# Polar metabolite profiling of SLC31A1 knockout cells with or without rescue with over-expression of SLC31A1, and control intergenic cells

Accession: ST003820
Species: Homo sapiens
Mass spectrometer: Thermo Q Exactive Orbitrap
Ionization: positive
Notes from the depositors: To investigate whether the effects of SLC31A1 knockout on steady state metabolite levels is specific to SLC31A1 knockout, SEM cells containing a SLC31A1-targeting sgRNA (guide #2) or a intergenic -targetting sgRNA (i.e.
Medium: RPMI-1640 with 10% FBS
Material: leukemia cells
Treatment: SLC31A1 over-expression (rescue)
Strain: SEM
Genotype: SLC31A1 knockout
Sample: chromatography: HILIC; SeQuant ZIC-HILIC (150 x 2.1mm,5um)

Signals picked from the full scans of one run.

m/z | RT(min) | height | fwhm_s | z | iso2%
103.955 | 3.20 | 2.4e5 | 11 | - | -
174.149 | 3.20 | 2.3e5 | 22 | - | -
595.243 | 3.20 | 2.2e5 | 8 | - | -
119.090 | 3.20 | 2.0e5 | 25 | - | -
106.086 | 3.20 | 1.9e5 | 13 | - | -
513.229 | 3.20 | 1.9e5 | 11 | - | -
385.169 | 3.22 | 1.1e6 | 40 | - | -
238.107 | 3.22 | 1.1e6 | 33 | - | -
529.234 | 3.22 | 6.9e5 | 19 | - | -
417.195 | 3.22 | 6.6e5 | 41 | - | -
229.155 | 3.22 | 6.1e5 | 78 | - | -
250.093 | 3.22 | 6.0e5 | 18 | - | -
511.210 | 3.22 | 5.0e5 | 22 | - | -
142.069 | 3.22 | 3.3e5 | 27 | - | -
431.384 | 3.22 | 3.3e5 | 75 | - | -
479.184 | 3.22 | 3.0e5 | 16 | - | -
146.081 | 3.22 | 2.9e5 | 13 | - | -
200.055 | 3.22 | 2.4e5 | 6 | - | -
166.086 | 3.22 | 2.2e5 | 27 | - | -
307.100 | 3.22 | 2.1e5 | 11 | - | -
541.236 | 3.22 | 2.1e5 | 11 | - | -
392.288 | 3.22 | 2.0e5 | 14 | - | -
436.062 | 3.22 | 1.9e5 | 16 | - | -
439.177 | 3.25 | 9.2e5 | 25 | - | -
156.065 | 3.25 | 9.0e5 | 22 | - | -
194.118 | 3.25 | 6.1e5 | 132 | - | -
367.145 | 3.25 | 4.4e5 | 24 | - | -
356.149 | 3.25 | 3.8e5 | 19 | - | -
427.178 | 3.25 | 3.3e5 | 29 | - | -
113.066 | 3.25 | 2.7e5 | 6 | - | -
113.075 | 3.30 | 4.0e5 | 11 | - | -
171.149 | 3.33 | 6.6e5 | 27 | - | -
164.067 | 3.33 | 5.0e5 | 24 | - | -
272.110 | 3.33 | 3.7e5 | 38 | - | -
113.067 | 3.33 | 3.2e5 | 8 | - | -
112.039 | 3.33 | 3.1e5 | 11 | - | -
128.070 | 3.33 | 2.2e5 | 29 | - | -
355.145 | 3.36 | 3.0e6 | 24 | - | -
142.620 | 3.36 | 4.0e5 | 38 | - | -
212.164 | 3.36 | 2.4e5 | 59 | - | -
240.106 | 3.36 | 2.3e5 | 13 | - | -
204.113 | 3.36 | 2.2e5 | 16 | - | -
172.097 | 3.36 | 2.0e5 | 16 | - | -
142.050 | 3.38 | 1.1e6 | 17 | - | -
186.160 | 3.38 | 2.8e5 | 88 | - | -
262.201 | 3.38 | 2.1e5 | 22 | - | -
155.045 | 3.38 | 2.0e5 | 16 | - | -
155.093 | 3.41 | 1.9e6 | 6 | - | -
220.119 | 3.41 | 1.7e6 | 8 | - | -
217.119 | 3.41 | 1.6e6 | 6 | - | -
168.113 | 3.41 | 1.5e6 | 10 | - | -
206.103 | 3.41 | 1.4e6 | 6 | - | -
194.104 | 3.41 | 1.4e6 | 6 | - | -
176.093 | 3.41 | 1.4e6 | 10 | - | -
149.071 | 3.41 | 1.3e6 | 16 | - | -
117.066 | 3.41 | 1.3e6 | 8 | - | -
205.108 | 3.41 | 1.2e6 | 8 | - | -
208.119 | 3.41 | 1.2e6 | 6 | - | -
156.077 | 3.41 | 1.2e6 | 6 | - | -
197.103 | 3.41 | 1.1e6 | 6 | - | -
221.103 | 3.41 | 1.0e6 | 27 | - | -
209.103 | 3.41 | 1.0e6 | 10 | - | -
141.077 | 3.41 | 1.0e6 | 6 | - | -
259.130 | 3.41 | 9.9e5 | 8 | - | -
218.103 | 3.41 | 9.6e5 | 8 | - | -
178.097 | 3.41 | 9.5e5 | 10 | - | -
161.082 | 3.41 | 8.7e5 | 10 | - | -
195.124 | 3.41 | 7.8e5 | 11 | - | -
246.135 | 3.41 | 7.2e5 | 11 | - | -
241.119 | 3.41 | 6.0e5 | 8 | - | -
203.104 | 3.41 | 5.9e5 | 8 | - | -
250.130 | 3.41 | 5.6e5 | 10 | - | -
210.087 | 3.41 | 4.6e5 | 70 | - | -
253.128 | 3.41 | 4.5e5 | 57 | - | -
222.098 | 3.41 | 4.4e5 | 10 | - | -
271.130 | 3.41 | 4.4e5 | 11 | - | -
248.114 | 3.41 | 4.1e5 | 10 | - | -
201.113 | 3.41 | 4.0e5 | 10 | - | -
256.130 | 3.41 | 4.0e5 | 6 | - | -
123.092 | 3.41 | 4.0e5 | 35 | - | -
120.055 | 3.41 | 3.7e5 | 13 | - | -
334.150 | 3.41 | 3.6e5 | 19 | - | -
300.156 | 3.41 | 3.3e5 | 11 | - | -
138.085 | 3.41 | 3.3e5 | 10 | - | -
245.150 | 3.41 | 3.0e5 | 11 | - | -
135.055 | 3.41 | 2.9e5 | 21 | - | -
131.027 | 3.41 | 2.6e5 | 8 | - | -
233.151 | 3.41 | 2.5e5 | 10 | - | -
226.108 | 3.41 | 2.4e5 | 16 | - | -
124.112 | 3.41 | 1.9e5 | 17 | - | -
113.017 | 3.43 | 3.9e5 | 13 | - | -
108.044 | 3.43 | 2.3e5 | 8 | - | -
283.112 | 3.46 | 1.6e6 | 21 | - | -
127.043 | 3.46 | 2.8e5 | 8 | - | -
289.108 | 3.46 | 2.7e5 | 13 | - | -
187.108 | 3.46 | 2.2e5 | 27 | - | -
327.048 | 3.49 | 1.5e6 | 17 | 1 | -
211.140 | 3.49 | 1.3e6 | 49 | - | -
472.916 | 3.49 | 1.2e6 | 24 | 1 | -
211.080 | 3.49 | 1.2e6 | 14 | - | -
301.137 | 3.49 | 1.1e6 | 79 | - | -
175.053 | 3.49 | 9.4e5 | 14 | - | -
134.081 | 3.49 | 8.2e5 | 13 | - | -
217.104 | 3.49 | 8.0e5 | 19 | - | -
457.202 | 3.49 | 7.1e5 | 37 | - | -
639.024 | 3.49 | 6.6e5 | 13 | - | -
261.130 | 3.49 | 5.8e5 | 25 | - | -
333.163 | 3.49 | 5.8e5 | 54 | - | -
585.016 | 3.49 | 5.7e5 | 16 | - | -
199.071 | 3.49 | 5.2e5 | 41 | - | -
445.202 | 3.49 | 4.6e5 | 29 | - | -
157.043 | 3.49 | 4.3e5 | 13 | - | -
599.057 | 3.49 | 3.8e5 | 22 | - | -
272.060 | 3.49 | 3.2e5 | 10 | - | -
313.176 | 3.49 | 3.1e5 | 76 | - | -
144.138 | 3.49 | 2.4e5 | 126 | - | -
541.234 | 3.49 | 2.2e5 | 10 | - | -
143.154 | 3.49 | 2.2e5 | 22 | - | -
193.159 | 3.49 | 2.0e5 | 11 | - | -
335.106 | 3.51 | 2.5e6 | 73 | 1 | -
153.066 | 3.51 | 1.1e6 | 24 | - | -
393.065 | 3.51 | 6.6e5 | 13 | - | -
116.070 | 3.51 | 5.8e5 | 36 | - | -
315.088 | 3.51 | 5.4e5 | 16 | - | -
144.065 | 3.51 | 3.9e5 | 25 | - | -
422.977 | 3.51 | 3.5e5 | 43 | - | -
106.086 | 3.51 | 3.4e5 | 14 | - | -
174.099 | 3.51 | 3.3e5 | 16 | - | -
488.890 | 3.51 | 3.3e5 | 19 | 3 | -
384.142 | 3.51 | 3.1e5 | 30 | - | -
247.115 | 3.51 | 2.6e5 | 11 | - | -
112.112 | 3.51 | 2.5e5 | 17 | - | -
662.022 | 3.51 | 2.4e5 | 17 | - | -
817.650 | 3.51 | 2.3e5 | 29 | - | -
532.015 | 3.51 | 2.1e5 | 16 | - | -
773.588 | 3.51 | 1.8e5 | 6 | - | -
119.081 | 3.54 | 1.6e6 | 11 | - | -
167.081 | 3.54 | 1.3e6 | 22 | - | -
900.860 | 3.54 | 7.3e5 | 17 | 1 | 33
316.042 | 3.54 | 4.3e5 | 13 | - | -
340.060 | 3.54 | 4.2e5 | 37 | - | -
139.073 | 3.54 | 3.9e5 | 16 | - | -
910.850 | 3.54 | 3.0e5 | 22 | - | -
800.617 | 3.54 | 2.7e5 | 33 | - | -
290.269 | 3.54 | 2.5e5 | 57 | - | -
838.631 | 3.54 | 2.3e5 | 21 | - | -
663.453 | 3.54 | 2.2e5 | 30 | - | -
71.060 | 3.54 | 2.1e5 | 13 | - | -
878.878 | 3.57 | 2.1e6 | 19 | 1 | -
203.139 | 3.57 | 1.2e6 | 38 | - | -
128.118 | 3.57 | 1.1e6 | 14 | - | -
513.021 | 3.57 | 1.1e6 | 8 | - | -
284.070 | 3.57 | 9.7e5 | 13 | - | -
234.077 | 3.57 | 7.9e5 | 78 | - | -
309.065 | 3.57 | 6.6e5 | 24 | - | -
352.321 | 3.57 | 6.3e5 | 112 | - | -
169.061 | 3.57 | 5.9e5 | 25 | - | -
373.169 | 3.57 | 5.5e5 | 33 | - | -
172.071 | 3.57 | 4.5e5 | 10 | - | -
194.085 | 3.57 | 3.7e5 | 52 | - | -
240.142 | 3.57 | 3.2e5 | 67 | - | -
500.876 | 3.57 | 2.4e5 | 27 | - | -
82.052 | 3.57 | 2.3e5 | 16 | - | -
730.538 | 3.57 | 2.1e5 | 16 | - | -
150.066 | 3.59 | 1.9e6 | 14 | - | -
177.098 | 3.59 | 1.5e6 | 19 | - | -
126.055 | 3.59 | 1.3e6 | 29 | - | -
86.060 | 3.59 | 7.5e5 | 110 | - | -
215.054 | 3.59 | 6.2e5 | 16 | - | -
155.054 | 3.59 | 4.5e5 | 14 | - | -
372.243 | 3.59 | 3.6e5 | 46 | - | -
894.851 | 3.59 | 3.3e5 | 16 | - | -
128.028 | 3.59 | 3.3e5 | 10 | - | -
230.976 | 3.59 | 3.1e5 | 13 | - | -
835.604 | 3.59 | 2.5e5 | 30 | - | -
278.145 | 3.59 | 2.1e5 | 24 | - | -
109.040 | 3.62 | 1.9e6 | 14 | - | -
99.075 | 3.62 | 5.5e5 | 17 | - | -
114.068 | 3.62 | 4.1e5 | 37 | - | -
128.090 | 3.62 | 3.7e5 | 37 | - | -
111.001 | 3.62 | 3.4e5 | 10 | - | -
167.129 | 3.62 | 3.3e5 | 10 | - | -
146.069 | 3.62 | 2.9e5 | 14 | - | -
233.151 | 3.62 | 2.9e5 | 38 | - | -
279.158 | 3.62 | 1.9e5 | 13 | - | -
133.072 | 3.65 | 5.4e5 | 16 | - | -
113.067 | 3.65 | 4.2e5 | 11 | - | -
100.112 | 3.65 | 4.1e5 | 25 | - | -
400.244 | 3.65 | 2.1e5 | 56 | - | -
498.880 | 3.67 | 8.9e5 | 37 | - | -
573.017 | 3.67 | 6.3e5 | 19 | - | -
873.922 | 3.67 | 5.8e5 | 27 | 1 | -
594.998 | 3.67 | 5.4e5 | 14 | - | -
380.013 | 3.67 | 4.5e5 | 19 | - | -
353.129 | 3.67 | 2.3e5 | 13 | - | -
367.995 | 3.67 | 2.3e5 | 27 | - | -
155.093 | 3.70 | 2.4e6 | 6 | - | -
117.066 | 3.70 | 2.3e6 | 13 | - | -
115.087 | 3.70 | 2.2e6 | 6 | - | -
87.092 | 3.70 | 1.9e6 | 6 | - | -
482.906 | 3.70 | 1.9e6 | 30 | - | -
169.108 | 3.70 | 1.8e6 | 6 | - | -
217.119 | 3.70 | 1.8e6 | 6 | - | -
141.077 | 3.70 | 1.6e6 | 8 | - | -
114.066 | 3.70 | 1.6e6 | 35 | - | -
194.104 | 3.70 | 1.5e6 | 11 | - | -
145.097 | 3.70 | 1.5e6 | 6 | - | -
156.077 | 3.70 | 1.5e6 | 11 | - | -
205.108 | 3.70 | 1.4e6 | 6 | - | -
234.134 | 3.70 | 1.4e6 | 64 | - | -
208.119 | 3.70 | 1.4e6 | 6 | - | -
164.082 | 3.70 | 1.4e6 | 6 | - | -
131.081 | 3.70 | 1.3e6 | 6 | - | -
130.097 | 3.70 | 1.2e6 | 11 | - | -
99.092 | 3.70 | 1.2e6 | 6 | - | -
86.096 | 3.70 | 1.2e6 | 27 | - | -
255.043 | 3.70 | 1.2e6 | 6 | - | -
197.103 | 3.70 | 1.2e6 | 8 | - | -
218.103 | 3.70 | 1.2e6 | 11 | - | -
116.082 | 3.70 | 1.1e6 | 8 | - | -
144.113 | 3.70 | 1.1e6 | 6 | - | -
87.055 | 3.70 | 1.1e6 | 6 | - | -
178.097 | 3.70 | 1.1e6 | 11 | - | -
129.102 | 3.70 | 9.8e5 | 6 | - | -
184.108 | 3.70 | 9.5e5 | 6 | - | -
89.071 | 3.70 | 9.2e5 | 16 | - | -
183.124 | 3.70 | 8.5e5 | 10 | - | -
156.113 | 3.70 | 8.3e5 | 8 | - | -
162.102 | 3.70 | 7.6e5 | 11 | - | -
868.888 | 3.70 | 7.2e5 | 16 | 1 | 24
233.114 | 3.70 | 7.2e5 | 17 | - | -
219.124 | 3.70 | 6.8e5 | 14 | - | -
100.087 | 3.70 | 6.7e5 | 8 | - | -
236.114 | 3.70 | 6.5e5 | 16 | - | -
250.130 | 3.70 | 6.4e5 | 16 | - | -
440.943 | 3.70 | 6.1e5 | 19 | - | -
140.118 | 3.70 | 5.9e5 | 37 | - | -
84.056 | 3.70 | 5.5e5 | 16 | - | -
377.146 | 3.70 | 4.8e5 | 21 | - | -
173.082 | 3.70 | 4.5e5 | 11 | - | -
201.113 | 3.70 | 4.5e5 | 13 | - | -
113.075 | 3.70 | 4.4e5 | 10 | - | -
229.091 | 3.70 | 4.3e5 | 17 | - | -
207.088 | 3.70 | 4.2e5 | 35 | - | -
169.072 | 3.70 | 4.0e5 | 33 | - | -
203.093 | 3.70 | 4.0e5 | 29 | - | -
257.113 | 3.70 | 3.9e5 | 40 | - | -
484.901 | 3.70 | 3.8e5 | 29 | - | -
115.123 | 3.70 | 3.8e5 | 96 | - | -
137.090 | 3.70 | 3.8e5 | 8 | - | -
151.087 | 3.70 | 3.6e5 | 19 | - | -
123.075 | 3.70 | 3.4e5 | 21 | - | -
268.118 | 3.70 | 3.4e5 | 38 | - | -
151.061 | 3.70 | 3.3e5 | 17 | - | -
657.049 | 3.70 | 2.8e5 | 24 | - | -
231.098 | 3.70 | 2.5e5 | 49 | - | -
846.906 | 3.73 | 6.9e5 | 21 | 1 | -
172.116 | 3.73 | 5.6e5 | 126 | - | -
523.956 | 3.73 | 3.2e5 | 35 | - | -
143.074 | 3.73 | 2.9e5 | 14 | - | -
96.068 | 3.73 | 2.7e5 | 11 | - | -
235.238 | 3.73 | 2.1e5 | 11 | - | -
157.072 | 3.75 | 2.5e6 | 32 | - | -
140.107 | 3.75 | 6.0e5 | 19 | - | -
563.026 | 3.75 | 4.9e5 | 11 | - | -
134.060 | 3.75 | 3.9e5 | 16 | - | -
152.071 | 3.78 | 2.4e6 | 19 | 1 | -
115.039 | 3.78 | 3.2e5 | 19 | - | -
541.045 | 3.78 | 2.6e5 | 14 | - | -
146.154 | 3.78 | 2.0e5 | 46 | - | -
836.916 | 3.81 | 6.2e5 | 22 | 1 | 30
100.052 | 3.81 | 2.8e5 | 10 | - | -
99.052 | 3.81 | 2.6e5 | 6 | - | -
128.143 | 3.81 | 2.6e5 | 43 | - | -
331.147 | 3.83 | 8.5e5 | 25 | - | -
381.021 | 3.83 | 5.1e5 | 25 | - | -
251.082 | 3.83 | 4.4e5 | 32 | - | -
186.076 | 3.83 | 4.0e5 | 40 | - | -
483.909 | 3.83 | 3.3e5 | 29 | - | -
595.957 | 3.83 | 1.9e5 | 21 | - | -
848.903 | 3.83 | 1.9e5 | 14 | - | -
792.555 | 3.83 | 1.8e5 | 25 | - | -
103.087 | 3.86 | 1.8e6 | 10 | - | -
168.065 | 3.86 | 1.5e6 | 17 | 1 | -
155.092 | 3.86 | 1.2e6 | 6 | - | -
225.069 | 3.86 | 1.2e6 | 6 | - | -
150.055 | 3.86 | 1.1e6 | 17 | - | -
129.066 | 3.86 | 1.0e6 | 21 | - | -
117.066 | 3.86 | 9.7e5 | 10 | - | -
128.082 | 3.86 | 8.8e5 | 6 | - | -
143.087 | 3.86 | 3.8e5 | 14 | - | -
172.206 | 3.86 | 3.1e5 | 17 | - | -
470.901 | 3.86 | 2.7e5 | 16 | - | -
196.077 | 3.86 | 2.5e5 | 8 | - | -
479.033 | 3.86 | 2.4e5 | 8 | - | -
110.060 | 3.86 | 2.0e5 | 13 | - | -
216.087 | 3.86 | 2.0e5 | 41 | - | -
169.133 | 3.86 | 1.9e5 | 35 | - | -
193.072 | 3.86 | 1.9e5 | 19 | - | -
132.065 | 3.86 | 1.9e5 | 44 | - | -
229.104 | 3.88 | 2.2e6 | 40 | - | -
477.950 | 3.88 | 1.9e6 | 48 | 1 | -
121.040 | 3.88 | 7.2e5 | 29 | - | -
173.092 | 3.88 | 7.1e5 | 25 | - | -
144.079 | 3.88 | 3.5e5 | 8 | - | -
553.045 | 3.88 | 3.1e5 | 14 | - | -
625.077 | 3.88 | 2.5e5 | 25 | - | -
369.003 | 3.88 | 2.3e5 | 43 | - | -
393.286 | 3.88 | 2.3e5 | 25 | - | -
150.076 | 3.91 | 1.0e6 | 30 | - | -
410.941 | 3.91 | 7.4e5 | 57 | - | -
222.079 | 3.91 | 4.9e5 | 43 | - | -
385.049 | 3.91 | 3.2e5 | 41 | - | -
174.099 | 3.91 | 3.0e5 | 25 | - | -
213.087 | 3.91 | 2.7e5 | 52 | - | -
119.081 | 3.94 | 1.3e6 | 13 | - | -
309.127 | 3.94 | 1.2e6 | 32 | 1 | -
257.077 | 3.94 | 1.2e6 | 59 | 1 | -
197.128 | 3.94 | 4.6e5 | 21 | - | -
469.202 | 3.94 | 4.1e5 | 30 | - | -
229.082 | 3.94 | 3.2e5 | 30 | - | -
289.137 | 3.94 | 1.9e5 | 24 | - | -
150.112 | 3.96 | 2.6e6 | 14 | 1 | -
157.097 | 3.96 | 1.7e6 | 33 | 1 | -
217.082 | 3.96 | 6.4e5 | 22 | - | -
191.067 | 3.96 | 5.1e5 | 22 | - | -
479.946 | 3.96 | 3.0e5 | 49 | - | -
241.150 | 3.96 | 2.1e5 | 22 | - | -
200.103 | 3.96 | 1.9e5 | 21 | - | -
160.043 | 3.96 | 1.9e5 | 43 | - | -
474.010 | 3.99 | 1.8e6 | 30 | - | -
158.190 | 3.99 | 1.3e6 | 24 | - | -
103.050 | 3.99 | 1.2e6 | 17 | - | -
115.050 | 3.99 | 6.4e5 | 19 | - | -
85.040 | 3.99 | 5.1e5 | 46 | - | -
338.019 | 3.99 | 4.5e5 | 51 | - | -
445.946 | 3.99 | 3.7e5 | 59 | - | -
208.097 | 3.99 | 2.4e5 | 40 | - | -
355.112 | 3.99 | 2.2e5 | 29 | - | -
202.071 | 3.99 | 2.0e5 | 27 | - | -
254.175 | 3.99 | 1.9e5 | 35 | - | -
268.104 | 4.02 | 3.1e5 | 22 | - | -
215.103 | 4.04 | 9.7e5 | 80 | - | -
226.074 | 4.04 | 2.3e5 | 19 | - | -
475.013 | 4.07 | 3.4e5 | 24 | - | -
154.050 | 4.07 | 2.3e5 | 21 | - | -
476.005 | 4.10 | 2.4e5 | 27 | - | -
214.108 | 4.10 | 2.0e5 | 27 | - | -
74.096 | 4.12 | 1.4e6 | 54 | - | -
354.120 | 4.12 | 6.9e5 | 51 | - | -
249.130 | 4.12 | 5.0e5 | 25 | - | -
208.119 | 4.12 | 4.4e5 | 10 | - | -
259.115 | 4.12 | 4.2e5 | 24 | - | -
228.159 | 4.12 | 3.4e5 | 27 | - | -
446.010 | 4.12 | 3.0e5 | 60 | - | -
358.228 | 4.12 | 2.6e5 | 68 | - | -
192.126 | 4.12 | 2.5e5 | 19 | - | -
187.098 | 4.12 | 2.3e5 | 27 | - | -
221.103 | 4.12 | 2.1e5 | 11 | - | -
233.114 | 4.12 | 2.0e5 | 19 | - | -
158.092 | 4.12 | 2.0e5 | 11 | - | -
177.077 | 4.12 | 2.0e5 | 25 | - | -
321.065 | 4.12 | 1.8e5 | 13 | - | -
211.119 | 4.12 | 1.8e5 | 25 | - | -
179.081 | 4.12 | 1.8e5 | 51 | - | -
251.077 | 4.12 | 1.8e5 | 6 | - | -
180.087 | 4.15 | 1.4e6 | 33 | 1 | -
128.118 | 4.15 | 4.5e5 | 16 | - | -
113.034 | 4.15 | 4.1e5 | 14 | - | -
159.088 | 4.15 | 2.5e5 | 16 | - | -
168.149 | 4.15 | 2.2e5 | 73 | - | -
137.046 | 4.15 | 1.9e5 | 17 | - | -
112.050 | 4.18 | 1.2e6 | 17 | - | -
238.180 | 4.18 | 6.9e5 | 22 | - | -
228.093 | 4.18 | 4.6e5 | 64 | - | -
85.076 | 4.20 | 2.6e6 | 8 | - | -
217.104 | 4.20 | 2.5e6 | 27 | - | -
103.087 | 4.20 | 9.1e5 | 8 | - | -
180.077 | 4.20 | 8.5e5 | 21 | - | -
119.081 | 4.20 | 5.6e5 | 17 | - | -
134.117 | 4.20 | 3.6e5 | 24 | - | -
138.055 | 4.20 | 3.5e5 | 16 | - | -
161.056 | 4.20 | 2.3e5 | 19 | - | -
95.024 | 4.20 | 2.3e5 | 14 | - | -
446.004 | 4.20 | 2.2e5 | 32 | - | -
147.088 | 4.23 | 4.8e5 | 17 | - | -
188.078 | 4.23 | 3.2e5 | 22 | - | -
449.969 | 4.23 | 2.8e5 | 60 | - | -
74.060 | 4.25 | 8.3e5 | 19 | - | -
143.027 | 4.28 | 8.4e5 | 14 | - | -
161.038 | 4.28 | 6.0e5 | 14 | - | -
230.066 | 4.28 | 4.7e5 | 44 | - | -
445.952 | 4.28 | 3.3e5 | 51 | - | -
841.950 | 4.28 | 2.1e5 | 38 | - | -
215.066 | 4.28 | 2.1e5 | 46 | - | -
85.076 | 4.31 | 2.0e6 | 6 | - | -
184.097 | 4.31 | 2.0e5 | 91 | - | -
246.114 | 4.33 | 3.7e5 | 81 | - | -
107.060 | 4.33 | 3.7e5 | 32 | - | -
158.038 | 4.33 | 2.8e5 | 14 | - | -
